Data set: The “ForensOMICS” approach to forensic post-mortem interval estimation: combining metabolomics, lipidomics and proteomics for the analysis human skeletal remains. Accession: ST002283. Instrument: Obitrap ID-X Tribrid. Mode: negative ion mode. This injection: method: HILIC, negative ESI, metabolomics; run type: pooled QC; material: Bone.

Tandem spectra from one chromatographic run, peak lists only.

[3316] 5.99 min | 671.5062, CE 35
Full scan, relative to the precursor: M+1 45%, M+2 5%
120.835 -> 36, 181.015 -> 36,
203.822 -> 39, 231.938 -> 35,
255.232 -> 100, 468.030 -> 37,
524.134 -> 38

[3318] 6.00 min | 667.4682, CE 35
120.898 -> 92, 124.139 -> 98,
171.807 -> 100, 280.858 -> 87,
513.718 -> 91, 560.436 -> 96,
592.974 -> 93

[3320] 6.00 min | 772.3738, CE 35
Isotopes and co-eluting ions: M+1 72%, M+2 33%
100.933 -> 39, 115.920 -> 37,
158.974 -> 52, 349.695 -> 14,
462.285 -> 75, 500.219 -> 13,
594.381 -> 100, 628.632 -> 14,
674.177 -> 14, 726.478 -> 74

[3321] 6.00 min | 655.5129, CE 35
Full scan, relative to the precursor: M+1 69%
120.014 -> 67, 185.219 -> 77,
279.060 -> 69, 413.162 -> 81,
422.962 -> 73, 480.293 -> 100

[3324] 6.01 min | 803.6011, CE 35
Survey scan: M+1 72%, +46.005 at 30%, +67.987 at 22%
124.883 -> 6, 167.107 -> 11,
244.995 -> 9, 253.216 -> 14,
281.248 -> 12, 382.169 -> 10,
412.779 -> 10, 510.241 -> 9,
706.779 -> 11, 803.600 -> 100

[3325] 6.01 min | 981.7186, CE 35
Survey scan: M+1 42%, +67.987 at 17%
111.112 -> 38, 114.987 -> 35,
125.909 -> 44, 152.840 -> 45,
255.232 -> 100, 574.625 -> 53,
617.567 -> 57, 633.212 -> 57

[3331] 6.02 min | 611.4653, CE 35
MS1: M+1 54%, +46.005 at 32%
84.893 -> 14, 125.096 -> 16,
178.924 -> 14, 225.112 -> 27,
283.068 -> 16, 327.310 -> 14,
433.280 -> 16, 565.378 -> 14,
611.465 -> 100

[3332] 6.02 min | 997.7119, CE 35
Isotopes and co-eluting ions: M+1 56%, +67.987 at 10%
134.863 -> 33, 218.796 -> 35,
220.974 -> 45, 229.998 -> 37,
255.232 -> 100, 268.995 -> 38,
430.150 -> 44, 644.647 -> 40,
707.001 -> 41, 829.585 -> 44

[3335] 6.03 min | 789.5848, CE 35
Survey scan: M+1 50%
92.111 -> 11, 93.013 -> 10,
214.983 -> 21, 307.992 -> 22,
453.166 -> 20, 488.236 -> 24,
489.994 -> 24, 789.587 -> 100

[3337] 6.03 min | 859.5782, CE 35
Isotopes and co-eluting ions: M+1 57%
112.985 -> 100, 292.212 -> 60,
302.789 -> 66, 369.434 -> 67,
388.755 -> 63, 403.009 -> 65,
405.408 -> 64, 647.237 -> 64,
745.583 -> 73, 796.255 -> 67

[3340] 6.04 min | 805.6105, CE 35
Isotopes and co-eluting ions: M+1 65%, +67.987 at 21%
115.920 -> 6, 168.113 -> 7,
484.071 -> 6, 502.433 -> 12,
520.445 -> 13, 538.078 -> 5,
550.454 -> 10, 627.518 -> 84,
759.605 -> 100, 805.602 -> 16

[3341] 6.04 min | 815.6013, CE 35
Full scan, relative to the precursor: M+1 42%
166.067 -> 6, 179.107 -> 8,
197.117 -> 14, 231.242 -> 8,
255.231 -> 24, 279.232 -> 11,
353.215 -> 7, 559.575 -> 7,
747.516 -> 11, 815.600 -> 100

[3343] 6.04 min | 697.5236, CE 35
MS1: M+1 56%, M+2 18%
194.230 -> 51, 281.247 -> 100,
310.135 -> 55, 332.342 -> 54,
332.939 -> 58, 358.384 -> 54,
404.289 -> 51, 454.464 -> 48,
480.294 -> 90, 612.390 -> 67

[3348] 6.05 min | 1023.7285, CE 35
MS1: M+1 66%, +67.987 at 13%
179.116 -> 27, 188.011 -> 26,
241.072 -> 33, 281.247 -> 100,
295.226 -> 35, 301.332 -> 32,
541.819 -> 31, 612.338 -> 32,
657.219 -> 32, 745.652 -> 40

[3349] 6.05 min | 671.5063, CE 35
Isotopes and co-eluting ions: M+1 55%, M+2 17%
118.143 -> 68, 128.954 -> 71,
134.126 -> 70, 140.056 -> 63,
168.119 -> 74, 255.232 -> 100,
266.076 -> 78, 285.719 -> 71,
579.852 -> 70, 654.449 -> 74

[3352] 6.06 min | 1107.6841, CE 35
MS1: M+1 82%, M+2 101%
105.019 -> 60, 109.928 -> 55,
109.989 -> 66, 117.856 -> 60,
170.034 -> 69, 226.757 -> 100,
908.885 -> 89

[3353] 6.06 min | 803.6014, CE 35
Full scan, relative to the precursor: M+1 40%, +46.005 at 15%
167.107 -> 10, 185.117 -> 10,
201.024 -> 10, 214.983 -> 8,
255.232 -> 19, 279.231 -> 21,
363.012 -> 9, 372.960 -> 9,
398.144 -> 9, 803.601 -> 100

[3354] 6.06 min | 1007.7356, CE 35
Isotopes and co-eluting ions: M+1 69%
218.268 -> 36, 222.915 -> 35,
281.247 -> 100, 293.211 -> 83,
329.231 -> 54, 361.372 -> 41,
473.741 -> 36, 620.281 -> 40,
673.357 -> 37, 838.926 -> 41

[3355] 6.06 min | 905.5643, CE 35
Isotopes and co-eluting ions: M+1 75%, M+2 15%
100.933 -> 100, 115.920 -> 57,
158.975 -> 94, 376.708 -> 30,
380.461 -> 32, 495.525 -> 32,
519.340 -> 28, 523.819 -> 35,
696.334 -> 38, 728.241 -> 42

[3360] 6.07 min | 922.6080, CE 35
98.004 -> 10, 102.916 -> 9,
111.097 -> 12, 170.929 -> 14,
341.330 -> 16, 529.922 -> 18,
638.602 -> 19, 876.601 -> 100

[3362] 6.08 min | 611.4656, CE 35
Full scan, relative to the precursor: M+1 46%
115.157 -> 24, 243.122 -> 30,
285.258 -> 22, 304.346 -> 23,
519.520 -> 23, 611.466 -> 100

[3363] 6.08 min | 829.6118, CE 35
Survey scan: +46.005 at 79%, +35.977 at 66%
92.889 -> 21, 102.069 -> 23,
149.813 -> 27, 281.248 -> 45,
311.351 -> 45, 441.058 -> 46,
760.470 -> 51, 774.616 -> 45,
829.616 -> 100

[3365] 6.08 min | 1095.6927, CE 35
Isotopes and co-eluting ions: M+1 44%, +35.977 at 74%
106.899 -> 31, 114.132 -> 34,
174.188 -> 44, 191.003 -> 50,
287.051 -> 58, 314.279 -> 58,
1059.715 -> 100

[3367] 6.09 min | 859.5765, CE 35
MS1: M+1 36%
100.036 -> 40, 105.847 -> 37,
112.985 -> 100, 117.045 -> 45,
159.800 -> 55, 160.100 -> 50,
174.191 -> 53, 194.082 -> 57,
225.809 -> 52, 791.429 -> 69

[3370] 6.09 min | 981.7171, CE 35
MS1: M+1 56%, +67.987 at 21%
151.873 -> 45, 152.969 -> 43,
193.130 -> 53, 255.231 -> 100,
279.736 -> 55, 298.008 -> 58,
409.137 -> 59, 515.938 -> 65,
815.897 -> 62, 877.051 -> 88

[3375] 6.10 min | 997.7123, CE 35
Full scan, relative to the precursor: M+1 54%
255.231 -> 100, 280.723 -> 42,
283.262 -> 43, 480.811 -> 42,
520.918 -> 46, 726.186 -> 41,
778.997 -> 51, 819.577 -> 49,
916.260 -> 41, 933.427 -> 40

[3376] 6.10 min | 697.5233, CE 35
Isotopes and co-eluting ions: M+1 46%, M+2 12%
119.886 -> 74, 136.122 -> 72,
231.278 -> 79, 281.247 -> 100,
291.310 -> 76, 480.295 -> 83,
504.029 -> 76, 573.752 -> 84,
615.768 -> 77, 668.711 -> 77

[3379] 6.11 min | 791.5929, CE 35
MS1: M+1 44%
155.107 -> 8, 168.113 -> 7,
253.216 -> 12, 281.247 -> 16,
516.451 -> 32, 534.462 -> 30,
555.389 -> 7, 564.473 -> 10,
745.582 -> 100, 791.601 -> 54

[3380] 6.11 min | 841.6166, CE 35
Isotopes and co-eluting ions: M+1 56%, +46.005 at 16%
179.107 -> 14, 279.231 -> 17,
281.247 -> 47, 579.389 -> 11,
678.632 -> 11, 773.528 -> 14,
791.359 -> 10, 795.563 -> 12,
800.995 -> 11, 841.615 -> 100

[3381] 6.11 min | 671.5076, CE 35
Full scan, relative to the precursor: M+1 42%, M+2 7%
94.996 -> 50, 219.242 -> 47,
255.232 -> 100, 418.166 -> 45

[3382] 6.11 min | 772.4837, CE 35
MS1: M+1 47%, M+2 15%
100.933 -> 14, 158.975 -> 21,
178.844 -> 11, 281.247 -> 100,
462.285 -> 20, 463.285 -> 15,
594.381 -> 10, 595.384 -> 41,
709.138 -> 10, 727.481 -> 30

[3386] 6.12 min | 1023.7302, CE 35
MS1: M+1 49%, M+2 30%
125.141 -> 25, 144.100 -> 24,
202.030 -> 36, 255.019 -> 35,
281.247 -> 100, 293.211 -> 39,
367.287 -> 34, 769.343 -> 38,
783.875 -> 43, 932.427 -> 44

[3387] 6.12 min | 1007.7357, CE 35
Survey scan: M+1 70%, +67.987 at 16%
161.057 -> 49, 226.286 -> 49,
281.247 -> 100, 293.210 -> 71,
303.229 -> 57, 412.733 -> 49,
441.400 -> 52, 522.521 -> 58,
567.639 -> 58, 998.826 -> 62

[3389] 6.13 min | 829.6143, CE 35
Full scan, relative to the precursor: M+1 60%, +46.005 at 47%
122.092 -> 11, 151.837 -> 14,
167.107 -> 16, 175.179 -> 12,
281.247 -> 25, 647.374 -> 19,
658.880 -> 17, 750.703 -> 17,
755.952 -> 18, 829.616 -> 100

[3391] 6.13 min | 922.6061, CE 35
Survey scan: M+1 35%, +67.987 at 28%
120.911 -> 11, 244.963 -> 12,
252.862 -> 15, 271.318 -> 14,
373.948 -> 14, 444.971 -> 14,
534.481 -> 15, 589.600 -> 13,
642.389 -> 15, 876.601 -> 100

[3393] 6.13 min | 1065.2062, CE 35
115.920 -> 96, 142.058 -> 26,
148.194 -> 30, 158.974 -> 100,
184.815 -> 28, 199.136 -> 32,
208.220 -> 30, 218.826 -> 31,
235.947 -> 29, 645.783 -> 44

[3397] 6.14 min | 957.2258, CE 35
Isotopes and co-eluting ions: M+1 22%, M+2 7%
119.059 -> 52, 121.997 -> 48,
165.040 -> 100, 225.024 -> 97,
314.141 -> 75, 461.799 -> 77,
574.396 -> 65, 606.408 -> 79,
636.560 -> 78

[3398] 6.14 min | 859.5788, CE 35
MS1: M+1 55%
112.985 -> 62, 149.197 -> 35,
178.151 -> 52, 230.197 -> 47,
279.231 -> 87, 281.247 -> 60,
320.827 -> 49, 791.604 -> 100,
795.564 -> 90, 815.743 -> 59

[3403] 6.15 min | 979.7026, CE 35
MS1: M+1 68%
122.096 -> 44, 130.841 -> 49,
155.876 -> 48, 166.210 -> 50,
255.232 -> 100, 266.325 -> 62,
280.117 -> 68, 529.483 -> 59,
569.272 -> 59, 576.455 -> 65

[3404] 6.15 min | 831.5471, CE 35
112.985 -> 100, 175.208 -> 64,
190.982 -> 61, 203.090 -> 61,
242.900 -> 60, 491.010 -> 92,
503.086 -> 81, 578.789 -> 72,
652.141 -> 88, 779.736 -> 75

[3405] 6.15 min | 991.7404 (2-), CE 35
169.132 -> 12, 173.406 -> 100,
198.253 -> 13, 216.334 -> 14,
251.404 -> 13, 475.115 -> 16,
610.001 -> 13, 746.045 -> 13,
1164.029 -> 14, 1917.483 -> 21

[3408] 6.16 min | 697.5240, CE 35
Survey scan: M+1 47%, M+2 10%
105.923 -> 67, 115.017 -> 72,
281.246 -> 100, 287.689 -> 69,
342.097 -> 73, 416.053 -> 86

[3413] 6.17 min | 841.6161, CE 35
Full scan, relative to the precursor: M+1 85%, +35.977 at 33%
207.075 -> 20, 214.166 -> 19,
217.912 -> 22, 241.920 -> 21,
264.974 -> 21, 280.059 -> 20,
281.247 -> 30, 650.949 -> 24,
795.555 -> 48, 841.617 -> 100

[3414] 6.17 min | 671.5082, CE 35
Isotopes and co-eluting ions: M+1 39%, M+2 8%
114.053 -> 53, 166.014 -> 40,
176.109 -> 43, 186.910 -> 40,
190.023 -> 44, 230.126 -> 40,
232.815 -> 42, 255.232 -> 100

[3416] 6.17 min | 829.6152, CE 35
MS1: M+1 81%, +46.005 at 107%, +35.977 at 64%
128.065 -> 15, 144.192 -> 15,
151.184 -> 16, 201.897 -> 16,
279.234 -> 20, 281.246 -> 20,
413.857 -> 20, 618.214 -> 23,
702.931 -> 22, 829.617 -> 100

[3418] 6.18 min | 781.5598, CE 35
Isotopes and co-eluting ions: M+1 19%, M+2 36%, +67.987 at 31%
150.006 -> 20, 185.988 -> 23,
207.878 -> 26, 252.196 -> 32,
434.714 -> 30, 440.134 -> 31,
478.057 -> 31, 516.451 -> 43,
745.581 -> 100, 781.559 -> 98

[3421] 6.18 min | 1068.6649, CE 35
115.920 -> 100, 158.975 -> 87,
178.892 -> 50, 181.811 -> 57,
274.018 -> 59, 420.220 -> 60,
487.388 -> 51, 838.310 -> 64,
881.757 -> 65, 1022.659 -> 83

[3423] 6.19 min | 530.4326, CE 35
84.009 -> 100, 121.991 -> 24,
179.225 -> 23, 490.920 -> 21

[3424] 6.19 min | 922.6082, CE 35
149.019 -> 38, 166.835 -> 35,
170.032 -> 44, 190.789 -> 49,
208.108 -> 41, 266.329 -> 44,
363.924 -> 47, 565.884 -> 58,
738.035 -> 49, 876.602 -> 100

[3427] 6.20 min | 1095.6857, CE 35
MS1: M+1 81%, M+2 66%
135.059 -> 11, 182.979 -> 12,
189.862 -> 13, 248.925 -> 12,
317.962 -> 14, 458.425 -> 15,
627.676 -> 14, 691.340 -> 18,
1015.681 -> 42, 1059.708 -> 100

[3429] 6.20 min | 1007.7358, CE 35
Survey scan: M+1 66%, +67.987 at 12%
222.883 -> 47, 251.809 -> 35,
261.817 -> 36, 268.236 -> 42,
281.247 -> 100, 293.210 -> 64,
550.156 -> 44, 588.178 -> 44,
895.675 -> 44, 962.859 -> 45

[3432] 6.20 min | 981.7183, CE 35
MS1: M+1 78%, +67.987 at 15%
107.080 -> 58, 184.098 -> 74,
215.829 -> 78, 255.231 -> 88,
281.086 -> 91, 360.430 -> 87,
424.076 -> 96, 530.071 -> 83,
755.457 -> 100

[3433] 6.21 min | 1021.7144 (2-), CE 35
173.401 -> 90, 173.411 -> 100,
281.246 -> 22, 314.507 -> 10,
348.181 -> 12, 387.528 -> 13,
573.092 -> 14, 731.840 -> 11,
1292.579 -> 14, 1455.041 -> 17

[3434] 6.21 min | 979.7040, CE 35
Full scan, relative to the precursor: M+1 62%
158.118 -> 80, 159.106 -> 77,
217.936 -> 81, 255.232 -> 100,
300.917 -> 88, 445.092 -> 94,
482.384 -> 91, 503.551 -> 89,
549.569 -> 80, 733.046 -> 90

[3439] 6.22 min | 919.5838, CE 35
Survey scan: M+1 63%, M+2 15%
100.933 -> 74, 115.920 -> 38,
158.975 -> 100, 345.209 -> 17,
377.078 -> 16, 396.775 -> 16,
570.493 -> 16, 741.607 -> 21,
844.670 -> 16, 899.012 -> 17

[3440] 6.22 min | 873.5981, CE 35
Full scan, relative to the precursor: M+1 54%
112.985 -> 100, 131.843 -> 14,
140.897 -> 16, 164.040 -> 15,
237.183 -> 18, 333.721 -> 19,
556.561 -> 19, 657.461 -> 22,
873.594 -> 25

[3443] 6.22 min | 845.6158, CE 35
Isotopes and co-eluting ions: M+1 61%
126.903 -> 27, 150.040 -> 26,
158.974 -> 36, 174.092 -> 39,
320.090 -> 37, 567.286 -> 37,
571.621 -> 37, 754.829 -> 43,
760.600 -> 100, 777.583 -> 47

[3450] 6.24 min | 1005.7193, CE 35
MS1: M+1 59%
110.945 -> 59, 197.975 -> 68,
205.899 -> 69, 208.087 -> 65,
259.851 -> 70, 279.231 -> 100,
281.247 -> 95, 286.109 -> 75,
299.237 -> 82, 735.618 -> 72

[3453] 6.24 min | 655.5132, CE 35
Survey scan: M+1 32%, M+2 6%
172.182 -> 83, 208.219 -> 100,
410.830 -> 95, 428.422 -> 89,
452.317 -> 79

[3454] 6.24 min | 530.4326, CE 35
84.009 -> 100, 85.016 -> 28,
204.931 -> 34, 476.115 -> 30

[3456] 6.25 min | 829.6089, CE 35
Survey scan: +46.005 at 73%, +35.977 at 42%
95.859 -> 21, 216.998 -> 35,
229.819 -> 39, 239.174 -> 38,
382.795 -> 40, 527.400 -> 42,
768.589 -> 46, 829.619 -> 100

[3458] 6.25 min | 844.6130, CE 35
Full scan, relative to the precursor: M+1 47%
158.974 -> 9, 166.203 -> 6,
232.869 -> 7, 285.942 -> 7,
330.347 -> 8, 495.745 -> 9,
516.451 -> 26, 534.462 -> 22,
643.145 -> 7, 759.598 -> 100

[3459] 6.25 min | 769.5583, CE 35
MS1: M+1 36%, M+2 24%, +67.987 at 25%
158.975 -> 15, 196.221 -> 15,
488.170 -> 16, 490.434 -> 35,
508.446 -> 54, 649.498 -> 14,
705.497 -> 21, 733.582 -> 100,
736.262 -> 17, 769.558 -> 97

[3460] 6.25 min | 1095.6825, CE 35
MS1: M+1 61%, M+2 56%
123.843 -> 29, 365.399 -> 46,
443.904 -> 40, 572.673 -> 44,
639.327 -> 40, 1030.104 -> 50,
1059.703 -> 100

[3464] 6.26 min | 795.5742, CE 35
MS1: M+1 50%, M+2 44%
116.071 -> 4, 168.113 -> 5,
186.124 -> 5, 411.260 -> 7,
433.378 -> 4, 516.451 -> 38,
534.462 -> 37, 564.472 -> 11,
759.597 -> 100, 795.575 -> 73

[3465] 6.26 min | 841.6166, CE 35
208.210 -> 47, 242.865 -> 36,
564.605 -> 37, 601.579 -> 38,
614.555 -> 36, 693.824 -> 41,
777.537 -> 76, 788.064 -> 38,
795.562 -> 100, 802.801 -> 45

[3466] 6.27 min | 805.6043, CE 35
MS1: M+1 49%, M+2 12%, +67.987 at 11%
116.071 -> 4, 168.113 -> 6,
411.259 -> 4, 516.451 -> 8,
517.454 -> 23, 534.461 -> 8,
535.464 -> 24, 565.475 -> 10,
628.521 -> 8, 760.600 -> 100

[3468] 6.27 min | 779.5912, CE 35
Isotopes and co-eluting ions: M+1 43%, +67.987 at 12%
116.071 -> 4, 125.097 -> 4,
255.231 -> 4, 407.362 -> 4,
490.435 -> 27, 508.446 -> 27,
538.456 -> 17, 733.581 -> 100,
733.658 -> 4, 779.597 -> 18

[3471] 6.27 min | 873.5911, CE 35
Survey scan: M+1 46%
102.956 -> 9, 112.985 -> 100,
116.002 -> 8, 151.890 -> 9,
328.384 -> 12, 387.424 -> 12,
520.529 -> 14, 534.456 -> 16,
759.601 -> 34, 873.604 -> 16

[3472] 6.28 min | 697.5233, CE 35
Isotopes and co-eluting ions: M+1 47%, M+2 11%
221.153 -> 79, 247.242 -> 56,
281.247 -> 100, 349.677 -> 62,
530.818 -> 57

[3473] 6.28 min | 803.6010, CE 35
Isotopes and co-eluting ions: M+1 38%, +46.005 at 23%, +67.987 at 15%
167.107 -> 8, 185.117 -> 10,
253.216 -> 8, 277.051 -> 6,
281.247 -> 19, 404.813 -> 7,
539.358 -> 9, 565.378 -> 7,
567.391 -> 11, 803.601 -> 100

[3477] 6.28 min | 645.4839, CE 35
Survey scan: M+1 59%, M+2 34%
128.154 -> 76, 154.944 -> 75,
174.955 -> 100, 201.892 -> 78,
241.100 -> 82, 378.189 -> 81,
394.401 -> 81, 491.884 -> 80,
509.322 -> 75, 599.381 -> 95

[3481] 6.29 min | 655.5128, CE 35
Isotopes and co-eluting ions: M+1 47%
88.877 -> 78, 140.967 -> 86,
161.204 -> 87, 545.183 -> 100

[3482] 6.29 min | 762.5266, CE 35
241.283 -> 33, 250.224 -> 35,
284.762 -> 35, 313.184 -> 33,
318.977 -> 36, 554.514 -> 55,
633.541 -> 41, 716.566 -> 100,
726.551 -> 43, 762.533 -> 87

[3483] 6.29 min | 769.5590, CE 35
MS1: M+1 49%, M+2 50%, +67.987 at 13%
100.933 -> 11, 115.920 -> 6,
158.974 -> 11, 462.284 -> 30,
546.486 -> 16, 564.496 -> 16,
594.380 -> 36, 726.477 -> 19,
726.548 -> 100, 734.584 -> 6

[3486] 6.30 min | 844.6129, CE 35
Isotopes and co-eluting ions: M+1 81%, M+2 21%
158.975 -> 8, 362.689 -> 8,
381.323 -> 8, 411.259 -> 12,
516.453 -> 35, 534.462 -> 41,
546.736 -> 9, 564.473 -> 14,
759.598 -> 100, 820.961 -> 10

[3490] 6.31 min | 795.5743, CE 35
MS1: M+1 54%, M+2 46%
130.087 -> 5, 168.113 -> 9,
186.124 -> 6, 364.356 -> 8,
411.259 -> 8, 516.451 -> 43,
534.462 -> 44, 564.472 -> 10,
759.597 -> 100, 795.574 -> 78

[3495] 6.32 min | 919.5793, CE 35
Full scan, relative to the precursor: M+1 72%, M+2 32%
100.933 -> 64, 115.920 -> 51,
158.975 -> 100, 308.143 -> 6,
328.297 -> 7, 335.981 -> 7,
493.147 -> 7, 518.355 -> 7,
672.703 -> 7, 741.608 -> 10

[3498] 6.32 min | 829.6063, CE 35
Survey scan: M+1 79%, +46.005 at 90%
158.876 -> 23, 164.058 -> 24,
197.873 -> 25, 404.141 -> 30,
498.996 -> 26, 564.739 -> 34,
595.121 -> 28, 615.718 -> 30,
800.310 -> 34, 829.614 -> 100

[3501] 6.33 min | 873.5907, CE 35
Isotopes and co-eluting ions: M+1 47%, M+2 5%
112.981 -> 13, 112.985 -> 100,
133.063 -> 13, 171.048 -> 13,
249.946 -> 14, 264.737 -> 17,
281.245 -> 15, 759.595 -> 25,
805.614 -> 18, 813.645 -> 67

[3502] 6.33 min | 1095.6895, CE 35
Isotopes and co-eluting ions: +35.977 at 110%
245.295 -> 75, 263.797 -> 85,
272.076 -> 75, 325.791 -> 83,
326.727 -> 76, 417.903 -> 80,
490.935 -> 98, 549.771 -> 88,
610.066 -> 75, 1013.682 -> 100

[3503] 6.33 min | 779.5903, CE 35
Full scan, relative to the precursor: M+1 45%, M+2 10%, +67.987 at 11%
169.122 -> 7, 186.124 -> 5,
255.231 -> 7, 298.248 -> 5,
411.259 -> 5, 490.436 -> 34,
508.446 -> 28, 538.456 -> 11,
733.582 -> 100, 779.600 -> 35

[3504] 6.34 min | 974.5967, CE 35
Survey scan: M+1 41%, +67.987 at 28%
112.985 -> 53, 117.009 -> 24,
143.903 -> 24, 287.958 -> 40,
316.121 -> 31, 324.094 -> 34,
343.931 -> 37, 385.348 -> 39,
611.822 -> 38, 860.606 -> 100

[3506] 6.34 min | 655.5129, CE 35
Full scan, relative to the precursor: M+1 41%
105.043 -> 84, 148.953 -> 100,
221.863 -> 70, 256.009 -> 76,
416.955 -> 93, 437.051 -> 74

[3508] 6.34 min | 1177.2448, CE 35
223.026 -> 100, 251.761 -> 58,
332.787 -> 62, 354.777 -> 58,
390.166 -> 64, 390.935 -> 69,
405.013 -> 59, 880.698 -> 59,
883.017 -> 61, 1125.723 -> 61

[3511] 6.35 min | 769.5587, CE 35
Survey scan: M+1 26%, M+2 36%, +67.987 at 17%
166.844 -> 10, 209.973 -> 11,
224.847 -> 10, 393.155 -> 11,
456.400 -> 11, 490.436 -> 39,
508.447 -> 40, 705.495 -> 13,
733.582 -> 100, 769.559 -> 80

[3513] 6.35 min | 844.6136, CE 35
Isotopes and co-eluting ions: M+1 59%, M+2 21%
120.871 -> 16, 135.859 -> 18,
144.142 -> 17, 204.918 -> 20,
225.953 -> 21, 242.012 -> 21,
317.970 -> 23, 347.810 -> 26,
434.351 -> 24, 760.599 -> 100

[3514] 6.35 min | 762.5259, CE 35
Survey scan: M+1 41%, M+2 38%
148.049 -> 58, 209.082 -> 62,
214.768 -> 56, 272.725 -> 64,
357.771 -> 67, 398.393 -> 78,
443.324 -> 74, 515.690 -> 68,
550.455 -> 71, 726.551 -> 100

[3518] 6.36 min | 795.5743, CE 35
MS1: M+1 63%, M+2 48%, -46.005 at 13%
130.087 -> 5, 158.974 -> 5,
168.113 -> 5, 186.124 -> 5,
433.379 -> 5, 516.451 -> 40,
534.461 -> 40, 564.471 -> 12,
759.597 -> 100, 795.575 -> 63

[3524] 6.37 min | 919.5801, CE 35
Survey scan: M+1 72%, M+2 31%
100.933 -> 79, 115.920 -> 29,
158.975 -> 100, 224.133 -> 18,
305.715 -> 16, 364.174 -> 17,
386.791 -> 17, 472.090 -> 17,
476.380 -> 18, 741.606 -> 32

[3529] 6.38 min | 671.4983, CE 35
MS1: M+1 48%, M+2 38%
137.831 -> 100, 168.934 -> 73,
174.118 -> 66, 223.171 -> 72,
252.734 -> 79, 258.774 -> 72,
264.977 -> 92, 419.763 -> 91,
519.596 -> 82, 611.725 -> 73

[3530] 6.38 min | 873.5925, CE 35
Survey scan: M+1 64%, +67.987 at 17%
102.956 -> 24, 112.985 -> 54,
162.896 -> 21, 181.948 -> 21,
281.248 -> 32, 297.241 -> 23,
593.260 -> 30, 625.421 -> 24,
687.543 -> 32, 813.645 -> 100

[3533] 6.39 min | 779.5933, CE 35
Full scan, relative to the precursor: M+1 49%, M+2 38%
130.087 -> 6, 169.122 -> 11,
186.124 -> 4, 255.232 -> 11,
490.436 -> 24, 508.446 -> 22,
508.853 -> 4, 538.457 -> 14,
733.582 -> 100, 779.601 -> 60

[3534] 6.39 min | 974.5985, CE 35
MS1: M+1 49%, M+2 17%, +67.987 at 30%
112.985 -> 91, 150.895 -> 21,
153.882 -> 19, 191.081 -> 19,
195.884 -> 19, 455.066 -> 28,
605.088 -> 26, 707.729 -> 27,
781.185 -> 25, 860.607 -> 100

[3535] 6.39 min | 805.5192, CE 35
168.113 -> 6, 186.124 -> 4,
364.356 -> 5, 411.259 -> 5,
516.451 -> 27, 534.461 -> 27,
564.472 -> 12, 627.517 -> 35,
687.542 -> 4, 759.598 -> 100

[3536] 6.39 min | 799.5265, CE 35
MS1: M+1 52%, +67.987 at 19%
96.959 -> 100, 281.830 -> 13,
306.267 -> 14, 398.186 -> 13,
421.961 -> 13, 535.465 -> 13,
548.797 -> 15, 581.802 -> 16,
598.312 -> 14, 799.529 -> 42

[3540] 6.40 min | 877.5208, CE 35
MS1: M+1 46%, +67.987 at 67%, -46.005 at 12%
109.854 -> 4, 146.960 -> 53,
174.955 -> 100, 220.030 -> 6,
509.284 -> 7, 558.940 -> 6,
699.559 -> 25, 741.609 -> 15,
771.487 -> 7, 831.655 -> 20

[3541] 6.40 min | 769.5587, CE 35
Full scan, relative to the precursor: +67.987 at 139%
200.917 -> 57, 211.120 -> 53,
252.878 -> 54, 263.130 -> 68,
323.994 -> 56, 328.805 -> 68,
472.399 -> 59, 484.408 -> 57,
733.583 -> 100, 769.558 -> 87

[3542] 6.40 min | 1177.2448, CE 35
142.074 -> 35, 198.223 -> 37,
200.031 -> 36, 223.027 -> 100,
225.006 -> 73, 292.010 -> 41,
324.835 -> 47, 325.175 -> 45,
348.376 -> 57, 1038.620 -> 50

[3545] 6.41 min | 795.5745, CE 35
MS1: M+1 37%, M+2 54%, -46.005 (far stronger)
151.019 -> 10, 217.025 -> 10,
227.247 -> 11, 291.767 -> 12,
516.452 -> 33, 534.463 -> 56,
702.716 -> 13, 716.203 -> 14,
759.598 -> 92, 795.579 -> 100
